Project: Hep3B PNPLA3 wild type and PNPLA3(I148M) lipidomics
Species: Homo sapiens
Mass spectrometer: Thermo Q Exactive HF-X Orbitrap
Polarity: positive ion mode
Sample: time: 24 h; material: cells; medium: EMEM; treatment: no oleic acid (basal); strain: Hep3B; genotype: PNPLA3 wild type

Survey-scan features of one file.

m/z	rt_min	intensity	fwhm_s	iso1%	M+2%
1041.7020	10.16	2.5e6	7	61	-
1046.6582	10.16	1.9e6	7	54	-
780.1525	10.16	1.9e6	10	52	-
214.4328	10.16	1.9e6	20	-	-
1557.0710	10.16	8.7e5	5	-	-
1540.0511	10.18	1.6e6	14	99	-
520.5082	10.18	1.2e6	10	-	-
799.9129	10.18	9.8e5	11	-	-
814.5588	10.19	2.2e6	9	55	-
842.5870	10.19	1.7e6	12	-	-
810.5784	10.19	1.6e6	7	-	-
723.5155	10.19	1.3e6	6	-	-
201.6388	10.19	6.2e5	8	-	-
201.6432	10.19	5.8e5	11	-	-
214.4351	10.21	2.3e6	23	-	-
702.5355	10.21	1.2e6	87	-	-
914.5747	10.21	1.0e6	3	-	-
828.5511	10.22	5.7e6	18	63	-
524.5036	10.22	1.1e6	6	-	-
1529.0698	10.22	8.7e5	4	-	-
468.3892	10.22	5.4e5	29	-	-
844.5263	10.24	1.1e6	15	65	-
1497.9926	10.24	1.0e6	4	133	-
813.3078	10.24	8.9e5	13	-	-
1568.0755	10.25	9.3e5	8	-	-
1544.0686	10.27	4.8e6	13	102	-
570.5467	10.27	4.3e6	6	31	-
786.5298	10.27	2.5e6	6	69	-
341.3049	10.27	2.5e6	11	29	-
1495.0555	10.27	1.6e6	9	67	-
823.5483	10.27	1.4e6	7	66	-
732.6701	10.27	1.4e6	7	-	-
1456.0390	10.27	1.3e6	8	110	-
776.4594	10.27	9.3e5	8	-	-
1468.0407	10.27	9.3e5	5	70	-
679.5089	10.27	8.8e5	14	-	-
831.5804	10.27	6.4e5	7	-	-
760.4856	10.28	5.3e6	6	49	-
840.5757	10.28	4.9e6	7	57	-
847.6020	10.28	3.4e6	5	49	-
